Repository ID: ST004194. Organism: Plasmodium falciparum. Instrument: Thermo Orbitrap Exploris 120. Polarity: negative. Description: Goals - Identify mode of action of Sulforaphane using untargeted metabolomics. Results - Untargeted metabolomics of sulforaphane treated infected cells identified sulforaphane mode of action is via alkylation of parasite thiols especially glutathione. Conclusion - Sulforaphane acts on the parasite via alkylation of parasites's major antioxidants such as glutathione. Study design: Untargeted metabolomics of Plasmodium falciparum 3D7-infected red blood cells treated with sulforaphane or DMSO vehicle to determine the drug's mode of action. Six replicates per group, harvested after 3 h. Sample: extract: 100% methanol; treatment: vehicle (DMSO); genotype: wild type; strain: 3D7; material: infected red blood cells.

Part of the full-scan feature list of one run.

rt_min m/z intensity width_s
11.61 201.802 2.2e6 5
11.61 119.035 1.2e6 42
11.63 96.970 2.7e7 8
11.63 98.967 9.8e6 8
11.64 117.019 6.6e6 11
11.64 128.035 2.8e6 12
11.67 483.185 2.3e6 14
11.69 347.040 2.5e6 14
11.70 96.970 2.8e7 5
11.70 131.046 1.0e7 5
11.76 197.808 1.5e7 4
11.76 195.811 1.2e7 4
11.76 199.805 7.2e6 4
11.76 201.802 1.3e6 4
11.76 113.036 9.5e5 9
11.78 96.970 2.7e7 6
11.78 131.046 1.4e7 5
11.78 112.986 4.4e6 36
11.78 147.030 1.7e6 4
11.78 168.991 1.3e6 9
11.79 229.083 2.2e7 13
11.79 117.019 7.0e6 17
11.79 220.971 1.9e6 13
11.79 105.019 8.5e5 34
11.81 210.932 1.4e6 12
11.81 92.928 1.2e6 17
11.82 147.030 5.0e6 4
11.82 208.935 3.4e6 11
11.82 171.041 3.1e6 7
11.82 189.052 2.0e6 8
11.82 229.012 1.3e6 8
11.82 275.054 9.5e5 12
11.82 197.970 8.9e5 13
11.84 293.176 4.6e6 24
11.84 140.012 3.5e6 12
11.84 128.035 2.6e6 7
11.84 237.124 2.2e6 37
11.84 154.062 1.2e6 14
11.84 203.067 9.5e5 9
11.84 286.912 8.6e5 10
11.84 233.078 8.4e5 9
11.85 329.153 1.7e6 15
11.87 96.970 2.2e7 7
11.87 147.030 6.1e6 5
11.87 178.051 1.0e6 35
11.88 713.474 1.6e7 12
11.88 89.024 9.4e6 7
11.88 371.219 4.3e6 12
11.88 261.138 3.6e6 10
11.88 385.234 3.1e6 11
11.88 421.211 1.6e6 12
11.88 87.009 1.1e6 59
11.88 187.098 9.5e5 45
11.90 75.009 1.0e6 37
11.91 487.306 4.1e7 10
11.91 162.839 3.0e6 4
11.91 160.842 2.8e6 4
11.91 94.981 1.9e6 8
11.91 169.834 9.7e5 11
11.91 167.837 8.7e5 10
11.91 164.836 8.5e5 4
11.93 197.808 1.8e7 4
11.93 195.811 1.4e7 4
11.93 134.895 6.9e6 5
11.93 136.892 2.0e6 6
11.93 201.802 1.8e6 4
11.94 255.233 1.1e7 120
11.94 283.264 9.6e6 67
11.94 297.243 8.8e5 55
11.98 89.024 9.5e6 13
11.98 531.255 5.0e6 4
11.98 279.233 8.5e5 61
11.99 281.249 4.7e6 74
11.99 284.268 1.7e6 64
12.01 78.959 3.5e6 3
12.01 227.202 1.3e6 160
12.01 80.917 8.7e5 6
12.02 196.895 3.7e6 4
12.04 96.970 6.1e7 4
12.05 78.959 1.6e7 4
12.05 216.928 3.0e6 5
12.07 96.970 1.4e8 4
12.07 132.946 2.0e6 5
12.08 78.959 2.5e7 5
12.08 174.947 1.2e6 16
12.10 78.959 3.0e7 5
12.10 512.823 2.4e6 11
12.10 334.880 1.7e6 13
12.10 104.035 1.0e6 15
12.10 276.988 9.6e5 14
12.11 254.913 2.3e6 13
12.11 414.846 2.0e6 12
12.13 194.947 1.1e8 12
12.13 176.936 7.4e7 12
12.13 78.959 3.1e7 5
12.13 292.924 2.6e7 13
12.13 158.925 1.9e6 12
12.13 586.854 1.1e6 11
12.14 505.988 2.9e7 11
12.14 390.900 4.8e6 12
12.14 488.877 2.0e6 12
12.14 445.053 1.4e6 11
12.14 236.903 1.2e6 13
12.14 706.813 9.6e5 13
12.16 96.970 2.0e8 8
12.16 78.959 3.3e7 6
12.16 196.895 4.1e6 4
12.16 510.859 3.0e6 12
12.16 132.946 2.6e6 10
12.16 426.022 2.3e6 12
12.16 603.966 2.2e6 11
12.16 366.045 1.2e6 13
12.16 134.943 8.4e5 12
12.17 314.905 1.2e7 13
12.17 412.882 1.0e7 12
12.17 198.918 4.2e6 7
12.17 608.836 1.7e6 12
12.19 625.948 2.0e6 11
12.19 723.927 8.9e5 11
12.22 216.928 1.0e7 13
12.22 198.918 4.6e6 6
12.22 630.818 2.2e6 9
12.22 96.972 9.3e5 14
12.23 532.841 2.5e6 12
12.23 434.864 2.3e6 9
12.23 527.970 2.0e6 14
12.23 728.795 1.5e6 10
12.25 96.970 1.0e8 6
12.25 100.986 1.3e6 6
12.25 750.777 1.1e6 6
12.26 118.952 3.2e6 14
12.26 336.887 2.5e6 9
12.26 652.800 1.5e6 7
12.28 136.962 2.0e6 13
12.28 238.910 1.9e6 8
12.28 554.823 1.3e6 7
12.28 456.846 1.3e6 6
12.28 674.782 9.0e5 6
12.29 576.805 1.2e6 5
12.29 478.828 8.7e5 6
12.31 145.014 7.4e6 6
12.31 80.917 3.5e6 7
12.31 78.919 3.3e6 6
12.31 101.024 2.8e6 7
12.31 142.917 8.4e5 6
12.32 260.892 1.5e6 7
12.34 531.255 3.1e6 6
12.34 158.944 1.7e6 15
12.36 487.306 2.1e6 9
12.36 224.916 1.9e6 17
12.36 514.324 8.5e5 9
12.39 100.986 3.7e6 7
12.40 188.939 1.8e6 5
12.43 436.844 9.4e5 24
12.45 264.908 1.1e6 21
12.46 162.960 2.4e6 5
12.46 370.872 1.0e6 25
12.49 100.986 7.1e6 9
12.49 122.968 6.0e6 8
12.54 166.957 1.6e6 9
12.61 100.986 8.5e6 11
12.61 425.081 1.4e6 13
12.64 166.957 2.3e6 6
12.66 94.981 2.0e6 21
12.71 122.968 1.0e7 17
12.71 188.939 7.0e6 16
12.72 166.957 2.2e6 5
12.72 144.975 1.2e6 19
12.75 162.960 6.3e6 37
12.75 80.012 1.5e6 45
12.75 665.779 1.5e6 49
12.77 334.896 1.3e7 35
12.77 312.914 4.2e6 35
12.77 559.814 1.3e6 49
12.77 144.975 1.3e6 7
12.78 184.968 4.6e6 21
12.78 347.886 4.4e6 34
12.78 506.832 3.5e6 36
12.78 546.825 2.1e6 34
12.78 94.981 2.0e6 11
12.78 305.069 1.5e6 13
12.78 611.145 1.1e6 14
12.78 579.811 8.6e5 46
12.81 122.968 1.1e7 15
12.81 206.950 4.3e6 37
12.84 228.932 2.1e7 37
12.84 294.904 8.2e6 36
12.86 367.882 4.0e6 38
12.87 400.868 1.3e7 36
12.87 100.986 9.2e6 6
12.87 188.939 7.3e6 13
12.87 140.978 6.8e6 40
12.87 440.860 5.3e6 34
12.87 612.797 4.0e6 45
12.87 718.761 2.4e6 45
12.87 930.690 1.6e6 46
12.87 632.793 1.1e6 46
12.89 268.924 5.6e6 36
12.89 184.968 4.6e6 5
12.89 824.725 2.7e6 45
